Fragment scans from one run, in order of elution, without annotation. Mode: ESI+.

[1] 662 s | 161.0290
(147.0789,4)
(146.1004,4)
(133.0678,9)
(133.0613,10)
(128.0634,5)
(128.0520,7)
(118.0430,100)
(117.0642,4)
(105.0680,7)
(103.0624,9)
(103.0518,20)
(102.0537,7)
(101.0410,13)
(91.0576,5)
(90.0507,19)
(90.0445,21)
(89.0421,19)
(89.0382,31)
(79.0609,9)
(79.0546,6)
(77.0482,9)
(77.0394,29)

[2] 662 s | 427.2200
(386.1870,10)
(386.1745,5)
(316.1263,11)
(315.1211,100)
(302.1598,5)
(302.1428,7)
(301.1422,71)
(189.0276,7)
(189.0151,24)
(171.0035,13)
(168.1067,8)
(167.1048,85)

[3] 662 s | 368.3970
(335.2071,44)
(328.2658,100)
(327.2270,86)
(327.1806,69)
(327.0794,62)
(319.2429,42)
(295.1636,47)
(261.8387,44)
(227.0881,56)
(219.1400,35)
(189.0791,58)
(151.0702,56)
(109.1046,52)

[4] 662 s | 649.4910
(632.5118,9)
(631.3814,14)
(609.3403,10)
(608.3302,9)
(607.3046,9)
(591.3111,9)
(586.4063,10)
(574.3830,12)
(565.3504,11)
(552.4290,14)
(551.0681,9)
(536.4301,11)
(535.4490,66)
(535.4260,45)
(534.3078,12)
(520.2901,14)
(517.2358,16)
(516.9532,34)
(485.4114,9)
(476.2111,10)
(417.1466,9)
(391.3013,17)
(391.2869,24)
(371.2628,12)
(350.1197,10)
(349.1917,9)
(339.2357,15)
(325.3565,13)
(314.1179,12)
(309.2537,18)
(250.1852,9)
(216.1823,17)
(196.0174,10)
(138.0768,17)
(137.0749,33)
(137.0691,100)

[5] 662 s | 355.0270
(339.2069,7)
(315.2719,7)
(315.1917,13)
(314.2531,31)
(314.1726,7)
(313.2726,7)
(313.2559,11)
(309.2367,10)
(309.1771,7)
(309.0951,7)
(295.2499,8)
(280.7009,9)
(273.1801,9)
(268.0027,24)
(267.1181,7)
(266.9955,100)
(263.1209,7)
(255.1229,6)
(254.8690,97)
(240.1870,21)
(209.1315,7)
(209.0301,7)
(193.1994,7)
(184.0776,9)
(169.0189,7)
(165.0702,8)
(164.8755,15)
(161.1426,13)
(157.1122,19)
(147.0871,8)
(137.1416,7)
(137.0660,10)
(135.1168,8)
(135.0765,7)
(83.0919,8)
(73.0479,25)

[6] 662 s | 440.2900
(384.2543,4)
(368.2657,22)
(367.2634,100)
(356.2619,7)
(312.2039,10)
(311.2019,62)
(255.1369,5)
(72.0462,4)

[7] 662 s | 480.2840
(436.2534,14)
(435.2519,100)
(408.2606,17)
(407.2579,91)

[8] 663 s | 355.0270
(338.3037,9)
(338.2022,22)
(315.2588,51)
(314.2472,15)
(313.2027,9)
(312.2757,8)
(309.1667,14)
(308.1620,8)
(284.2887,8)
(272.2162,8)
(267.1689,13)
(267.1020,8)
(267.0014,100)
(255.8680,9)
(254.8699,36)
(254.8549,8)
(253.1143,9)
(250.9711,15)
(227.0965,8)
(211.0998,9)
(197.1324,8)
(192.0740,9)
(185.0067,8)
(177.0788,8)
(173.1222,7)
(173.0944,8)
(166.9010,8)
(164.8798,38)
(157.0993,11)
(147.0330,13)
(144.0959,12)
(133.1012,14)
(125.0208,9)
(121.1037,11)
(95.0834,8)
(86.0662,10)

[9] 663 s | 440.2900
(368.2694,22)
(367.2633,100)
(356.2567,4)
(328.1941,4)
(312.2114,7)
(311.2032,70)
(255.1385,9)
(72.0475,8)

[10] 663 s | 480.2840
(436.2495,18)
(435.2528,100)
(408.2777,4)
(408.2581,9)
(407.2697,24)
(407.2524,50)

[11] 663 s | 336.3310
(255.2920,6)
(255.2793,4)
(254.2844,100)
(149.1406,4)

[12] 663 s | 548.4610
(385.3680,40)
(384.3636,100)
(149.1351,4)
(137.1341,4)
(124.1157,8)
(121.1000,5)
(110.0976,8)
(109.1034,5)

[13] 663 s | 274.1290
(260.1463,19)
(260.1349,16)
(259.1346,100)
(259.1091,5)
(258.1272,25)
(247.1148,4)
(246.1209,6)
(245.1188,66)
(244.1235,27)
(231.1200,5)
(231.1091,18)
(230.0929,5)
(219.1129,7)
(204.0385,4)
(199.0632,4)
(153.8694,4)
(93.0735,15)
(70.0586,4)

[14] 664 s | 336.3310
(295.7373,5)
(280.1609,4)
(255.2917,17)
(254.2993,17)
(254.2843,100)

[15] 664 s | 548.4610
(445.2239,5)
(386.3831,10)
(385.3626,18)
(384.3629,100)
(315.1679,4)
(286.8400,5)
(190.1328,4)
(175.1497,4)
(161.1347,5)
(110.0963,17)

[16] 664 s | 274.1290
(260.1447,32)
(259.1346,100)
(258.1291,5)
(257.1577,4)
(246.1262,5)
(245.1192,17)
(244.1207,6)
(244.1113,7)
(231.1210,5)
(231.1030,6)
(190.1072,4)
(157.1009,8)

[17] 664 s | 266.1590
(252.1688,11)
(238.1565,20)
(237.1604,44)
(237.1505,64)
(237.1268,19)
(224.1609,11)
(224.1454,47)
(224.1334,10)
(223.1417,35)
(223.1291,27)
(223.0870,9)
(222.1316,57)
(211.1351,12)
(210.1355,28)
(210.1243,35)
(209.1278,38)
(209.1173,70)
(208.1163,100)
(197.1170,12)
(196.1134,87)
(195.1194,20)
(195.1117,63)
(195.1032,33)
(194.1011,53)
(184.0270,9)
(182.0986,74)
(181.0928,9)
(181.0848,12)
(168.0880,12)
(168.0824,25)
(131.0852,8)
(123.1247,9)
(98.9849,18)
(95.0870,13)
(93.0727,22)
(83.0539,9)

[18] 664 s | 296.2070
(256.2635,100)

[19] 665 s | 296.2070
(281.9199,4)
(267.1653,4)
(256.2761,26)
(256.2644,100)
(185.1177,4)
(109.1058,6)

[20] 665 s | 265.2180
(250.1730,13)
(238.1591,17)
(237.1511,100)
(237.1270,13)
(235.1033,18)
(224.1438,49)
(223.1380,34)
(223.1272,19)
(222.1284,84)
(222.1012,21)
(210.1345,31)
(210.1261,19)
(209.1284,26)
(209.1182,80)
(208.1245,22)
(208.1109,70)
(196.1198,74)
(196.1085,58)
(195.1112,36)
(195.0984,26)
(194.0934,22)
(182.1003,47)
(168.0752,22)
(149.1335,26)
(135.1177,24)
(125.0971,14)
(123.1185,21)
(121.1081,13)
(121.1019,20)
(111.0812,22)
(109.1064,17)
(107.0844,55)
(97.0722,25)
(81.0709,20)
(79.0518,18)
(77.0434,30)

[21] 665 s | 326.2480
(326.2490,37)
(310.1866,66)
(310.1707,72)
(309.2345,14)
(308.2442,26)
(308.2343,53)
(286.1181,22)
(286.1017,13)
(285.1036,46)
(284.8622,15)
(283.2259,21)
(276.2755,18)
(257.1402,14)
(239.0896,31)
(226.0907,18)
(226.0839,40)
(226.0720,13)
(225.0782,100)
(225.0644,13)
(215.1470,12)
(212.1476,19)
(212.0768,31)
(212.0638,34)
(211.0575,34)
(201.1043,19)
(197.0571,18)
(197.0406,19)
(190.0823,20)
(188.1086,12)
(174.0904,12)
(164.1157,12)
(160.1156,12)
(114.9864,15)
(83.0872,12)
(76.9290,13)
(57.0676,12)

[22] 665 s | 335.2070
(320.1530,27)
(319.2297,19)
(304.2550,19)
(295.2237,21)
(295.1982,31)
(294.2816,31)
(291.1934,51)
(286.2658,38)
(279.1961,25)
(279.1728,32)
(278.1994,21)
(278.1280,37)
(277.1786,40)
(254.2848,79)
(249.1452,19)
(235.1092,31)
(233.1334,37)
(211.0600,26)
(201.1684,19)
(194.0991,21)
(191.0848,34)
(187.1493,36)
(178.0667,25)
(177.1698,35)
(177.0744,68)
(172.1257,26)
(163.0545,100)
(161.1352,20)
(159.1310,29)
(148.0352,49)
(122.9925,24)
(121.0651,23)
(109.1049,22)
(109.0994,34)
(85.1015,22)
(57.0695,45)

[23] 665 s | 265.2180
(237.1510,33)
(224.1528,44)
(223.1472,41)
(223.1365,33)
(223.1258,18)
(222.1291,78)
(221.1230,14)
(210.1349,28)
(209.1239,58)
(209.1127,35)
(208.1146,38)
(196.1114,43)
(195.1065,100)
(194.0946,24)
(181.0905,39)
(167.0736,21)
(137.1370,23)
(135.1177,14)
(123.1179,18)
(121.1033,61)
(109.1036,15)
(107.0888,14)
(107.0838,22)
(101.9478,16)
(97.1012,35)
(97.0664,14)
(95.0874,73)
(93.0699,28)
(91.0586,22)
(83.0863,24)
(81.0774,14)
(81.0705,48)
(79.0545,15)
(77.0429,15)
(69.0695,36)
(67.0549,15)

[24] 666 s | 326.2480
(326.2468,100)
(310.1991,14)
(310.1827,65)
(310.1699,26)
(286.1203,12)
(285.1119,15)
(285.0926,15)
(226.0918,17)
(226.0807,35)
(225.0763,98)
(221.1559,11)
(216.1440,10)
(213.1599,16)
(213.0725,16)
(212.0696,36)
(211.0728,32)
(211.0580,79)
(198.0471,16)
(197.0522,13)
(197.0424,54)
(193.0940,14)
(188.0944,11)
(182.1051,22)
(180.0930,15)
(174.1278,10)
(169.1059,21)
(159.1091,10)
(134.0588,11)
(131.0900,14)
(123.0793,12)
(121.1069,10)
(101.0449,10)
(99.0787,12)
(97.0548,20)
(83.0892,14)
(81.0657,10)

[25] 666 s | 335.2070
(318.2369,61)
(318.2275,33)
(318.1532,44)
(295.0566,55)
(294.2791,45)
(292.1669,36)
(283.1891,29)
(279.1763,73)
(279.1642,25)
(277.0662,24)
(254.2821,100)
(251.1739,29)
(245.1923,45)
(237.1494,28)
(232.2060,35)
(216.1565,23)
(205.1614,68)
(192.0979,24)
(191.0896,32)
(177.0804,34)
(167.0526,24)
(165.0751,24)
(163.1149,38)
(149.0493,27)
(147.0804,25)
(137.1353,41)
(132.0833,31)
(128.1132,35)
(126.9906,48)
(125.0584,24)
(123.1235,23)
(114.0874,21)
(107.9656,23)
(95.0844,22)
(81.0738,28)
(57.0752,27)

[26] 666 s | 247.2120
(218.0772,5)
(216.1010,7)
(207.0464,5)
(207.0361,6)
(206.1152,5)
(190.9935,9)
(150.1456,8)
(149.1279,11)
(148.0880,6)
(146.1294,7)
(135.1243,9)
(135.1169,29)
(124.0899,100)
(123.1221,5)
(121.1096,12)
(121.1007,29)
(109.1088,10)
(109.0946,7)
(108.0869,6)
(107.0896,56)
(107.0835,25)
(105.0692,5)
(95.0891,6)
(95.0829,29)
(94.0741,7)
(93.0778,12)
(93.0727,31)
(93.0662,33)
(91.0581,14)
(91.0520,6)
(81.0719,16)
(80.0599,5)
(79.0586,10)
(79.0539,33)
(78.0441,5)
(67.0564,16)

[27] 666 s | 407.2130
(390.3091,5)
(368.2108,5)
(367.2386,7)
(367.2169,30)
(367.2038,69)
(366.3223,8)
(366.2758,14)
(366.2583,7)
(366.2274,23)
(361.2778,7)
(351.2596,9)
(348.1753,5)
(347.1809,7)
(336.1697,6)
(323.2292,7)
(321.2312,17)
(320.2224,100)
(305.2434,5)
(285.1351,5)
(269.1285,6)
(253.1611,6)
(243.1618,7)
(216.8260,6)
(213.1096,6)
(194.0838,8)
(193.1070,6)
(157.0177,11)
(135.1150,5)
(135.0484,5)
(125.0311,6)
(122.1052,5)
(114.9750,5)
(93.0698,5)
(84.9591,7)
(67.0553,5)
(60.0559,7)

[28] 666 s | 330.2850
(316.1996,26)
(314.2103,27)
(308.2215,23)
(294.7765,31)
(291.0357,24)
(290.2632,27)
(290.2521,24)
(289.2683,34)
(288.1500,25)
(284.1194,27)
(248.1967,26)
(244.2237,65)
(242.1089,23)
(232.1089,24)
(230.2049,60)
(229.0369,23)
(217.1948,49)
(217.1850,25)
(216.1944,100)
(215.0909,28)
(204.0709,33)
(203.1681,27)
(192.1386,50)
(182.1083,23)
(175.1330,28)
(173.0356,51)
(163.1593,77)
(162.0467,23)
(159.0788,30)
(155.0315,23)
(154.0574,34)
(151.0787,32)
(142.0728,26)
(121.1062,37)
(108.9953,30)
(81.0761,35)

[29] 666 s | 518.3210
(500.2876,46)
(487.3085,74)
(487.2819,44)
(479.2310,44)
(477.2810,89)
(461.3356,48)
(457.2863,41)
(449.1990,57)
(443.3275,46)
(441.8452,39)
(437.0236,72)
(436.3903,56)
(436.2336,43)
(431.1985,39)
(422.3330,61)
(401.1596,39)
(397.1497,39)
(394.8642,46)
(394.2005,44)
(377.3276,48)
(354.4117,43)
(351.3973,43)
(323.1422,100)
(313.1965,43)
(299.1530,43)
(265.2346,78)
(239.0795,39)
(234.1207,50)
(191.1435,37)
(177.0898,52)
(159.1183,39)
(158.0997,43)
(157.1204,61)
(153.1236,41)
(136.9948,37)
(128.0716,69)

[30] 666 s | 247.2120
(218.1022,7)
(207.0340,32)
(207.0164,9)
(205.1055,10)
(204.0913,9)
(191.1775,12)
(191.0707,6)
(191.0035,41)
(190.9905,8)
(169.1047,7)
(165.1226,11)
(149.1322,24)
(148.0854,8)
(135.1217,48)
(135.1149,41)
(125.0871,7)
(124.0976,16)
(124.0864,76)
(121.1004,100)
(109.1017,31)
(108.0711,18)
(107.0861,58)
(105.0710,7)
(95.0904,8)
(95.0829,13)
(93.0763,35)
(93.0689,98)
(91.0575,54)
(91.0498,10)
(83.0872,11)
(81.0700,50)
(79.0522,33)
(77.0388,15)
(67.0587,7)
(67.0432,17)
(65.0430,8)

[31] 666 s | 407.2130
(392.1996,5)
(391.2358,11)
(389.1775,14)
(386.1027,7)
(371.3330,5)
(367.2602,10)
(367.2281,5)
(367.2148,15)
(367.1989,17)
(367.1862,7)
(367.1647,11)
(367.0048,10)
(366.2693,7)
(366.2373,12)
(361.2649,12)
(351.1868,8)
(347.3569,7)
(321.2419,11)
(320.2264,100)
(311.1823,14)
(280.2668,12)
(280.1766,9)
(264.1606,7)
(253.1976,7)
(238.1499,7)
(234.1483,7)
(206.9312,9)
(205.1275,8)
(192.0825,7)
(177.0901,7)
(176.1260,6)
(150.0939,13)
(141.0164,6)
(137.0453,9)
(131.0738,7)
(121.1088,11)

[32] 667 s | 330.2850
(314.2115,28)
(313.3341,30)
(299.1827,28)
(291.2156,58)
(290.2684,28)
(289.2962,35)
(289.2676,36)
(288.2316,28)
(287.1049,28)
(280.2267,49)
(274.2500,46)
(261.2527,64)
(259.1334,57)
(256.1099,32)
(242.1732,58)
(231.1991,49)
(230.1049,36)
(224.1089,36)
(217.0970,59)
(203.1009,100)
(182.0992,32)
(178.8621,34)
(178.0755,32)
(171.1118,27)
(162.1216,46)
(148.1100,32)
(147.1172,42)
(145.1297,54)
(133.1078,28)
(133.0614,27)
(131.0793,28)
(121.1034,27)
(104.0542,32)
(95.0867,32)
(95.0820,41)
(81.0671,27)

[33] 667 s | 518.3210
(487.3190,55)
(479.0673,38)
(478.2301,44)
(459.3177,32)
(459.2953,100)
(448.7265,41)
(444.4207,34)
(441.3184,35)
(438.1609,28)
(437.8016,31)
(418.2094,26)
(402.3148,26)
(399.2829,31)
(397.1352,31)
(389.1898,35)
(387.1947,26)
(375.1247,28)
(354.3767,31)
(346.0686,26)
(337.9994,30)
(331.1460,31)
(292.9108,29)
(287.1621,35)
(282.9863,34)
(273.0952,29)
(249.0929,34)
(241.1449,25)
(215.1643,28)
(211.1049,35)
(205.0577,43)
(199.0654,30)
(197.1218,25)
(181.1257,31)
(181.1135,25)
(135.0822,36)
(123.1174,25)

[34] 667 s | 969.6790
(969.6703,100)
(959.7527,1)
(953.0753,1)
(941.4869,1)
(924.8201,1)
(918.0367,1)
(902.0531,1)
(899.0189,1)
(808.5605,1)
(803.2175,1)
(796.1402,1)
(774.7470,1)
(682.1052,1)
(424.2414,1)

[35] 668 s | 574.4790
(557.5478,9)
(534.2881,9)
(529.5013,7)
(522.2397,6)
(516.3133,8)
(499.7809,10)
(493.0636,7)
(481.0637,7)
(456.3670,9)
(412.3837,11)
(411.3902,21)
(411.3755,30)
(410.4134,20)
(410.3854,100)
(410.3714,28)
(401.3063,19)
(394.3698,21)
(393.3463,17)
(365.2393,11)
(251.0640,15)
(231.2178,9)
(215.1175,13)
(203.1792,8)
(173.1351,10)
(161.1329,7)
(158.9181,8)
(150.1039,22)
(149.1316,14)
(149.1051,36)
(149.0984,48)
(133.0672,7)
(131.0907,7)
(131.0798,10)
(128.0669,7)
(101.0623,7)
(89.0576,7)

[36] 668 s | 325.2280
(310.1740,13)
(308.2409,16)
(296.1551,9)
(285.1018,53)
(284.2917,8)
(275.2747,25)
(271.2301,10)
(268.9747,15)
(268.0112,14)
(267.0038,100)
(253.1773,11)
(225.1562,9)
(219.1037,9)
(214.1707,11)
(207.1142,13)
(201.2084,9)
(200.2044,29)
(200.1967,16)
(198.1290,12)
(198.1110,8)
(191.1826,13)
(173.1007,12)
(172.1030,12)
(159.0867,13)
(149.1475,11)
(147.1241,12)
(136.1250,25)
(135.1255,11)
(121.0989,11)
(113.0414,9)
(110.1056,10)
(109.1009,50)
(95.0902,18)
(95.0822,29)
(81.0723,37)
(81.0676,9)

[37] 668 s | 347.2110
(330.2799,43)
(329.1725,54)
(318.2260,52)
(307.2982,86)
(301.1971,75)
(297.2587,68)
(288.1092,49)
(273.0909,46)
(273.0781,67)
(264.1097,40)
(261.1641,40)
(259.1447,60)
(251.1759,44)
(245.1344,78)
(231.1259,41)
(219.1221,43)
(213.1795,67)
(208.1418,89)
(205.1161,75)
(205.1022,40)
(202.0554,46)
(191.0919,46)
(173.1461,57)
(172.0874,52)
(163.0673,68)
(163.0583,75)
(161.0400,60)
(158.0681,87)
(153.1112,68)
(142.0655,46)
(135.1134,100)
(133.0275,41)
(113.0421,40)
(107.0914,60)
(69.0765,92)
(69.0697,43)

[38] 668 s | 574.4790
(574.4706,10)
(558.4810,17)
(557.4672,17)
(526.3010,28)
(516.3746,12)
(482.7680,10)
(431.1933,10)
(412.3986,10)
(412.2391,9)
(411.3932,23)
(411.3781,16)
(410.4386,10)
(410.3969,46)
(410.3771,100)
(379.1729,12)
(378.2508,13)
(365.2081,9)
(364.3994,18)
(339.2867,14)
(314.1803,13)
(309.1007,10)
(293.1867,14)
(290.1591,13)
(273.2592,20)
(246.1300,11)
(217.1254,14)
(208.1656,18)
(177.1410,9)
(163.1550,9)
(149.0990,34)
(149.0914,31)
(131.0881,10)
(131.0818,10)
(121.1084,26)
(121.1010,12)
(107.0838,11)

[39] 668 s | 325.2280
(308.2386,17)
(307.2528,22)
(285.1081,91)
(284.2943,90)
(284.2741,24)
(284.0975,18)
(269.2330,18)
(268.9843,20)
(268.9758,44)
(268.2153,17)
(268.1310,16)
(267.0134,71)
(266.9963,100)
(256.1539,23)
(252.9560,28)
(252.9430,48)
(226.1612,32)
(200.2031,100)
(200.1892,17)
(199.1256,20)
(198.1237,21)
(184.1108,20)
(179.1807,16)
(177.1745,35)
(176.1577,18)
(174.8696,22)
(135.1218,43)
(131.0810,16)
(123.1246,28)
(123.1148,26)
(121.1069,16)
(107.0948,48)
(107.0841,30)
(95.0863,52)
(91.0569,21)
(81.0714,22)

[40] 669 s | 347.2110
(329.1671,30)
(307.2608,41)
(306.2861,100)
(289.1982,36)
(277.1593,26)
(263.1444,28)
(261.1720,26)
(260.2455,26)
(260.1595,50)
(260.1256,54)
(258.0593,46)
(221.0916,34)
(217.1187,26)
(211.1558,35)
(207.1329,31)
(193.1023,36)
(191.0875,29)
(175.0583,67)
(171.1308,45)
(171.1152,28)
(167.0555,49)
(163.0553,28)
(150.1187,39)
(149.0435,29)
(146.1065,29)
(145.1008,51)
(137.1031,46)
(137.0372,27)
(133.1038,65)
(116.0503,27)
(109.1063,38)
(108.0769,32)
(105.0714,59)
(102.0557,38)
(92.0534,27)
(81.0735,39)

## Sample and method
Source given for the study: cover crops
Preparation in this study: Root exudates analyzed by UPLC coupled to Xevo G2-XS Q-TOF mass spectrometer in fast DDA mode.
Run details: material: root exudate
Study: CoverCrop RootExudates LCMS/MS DDA
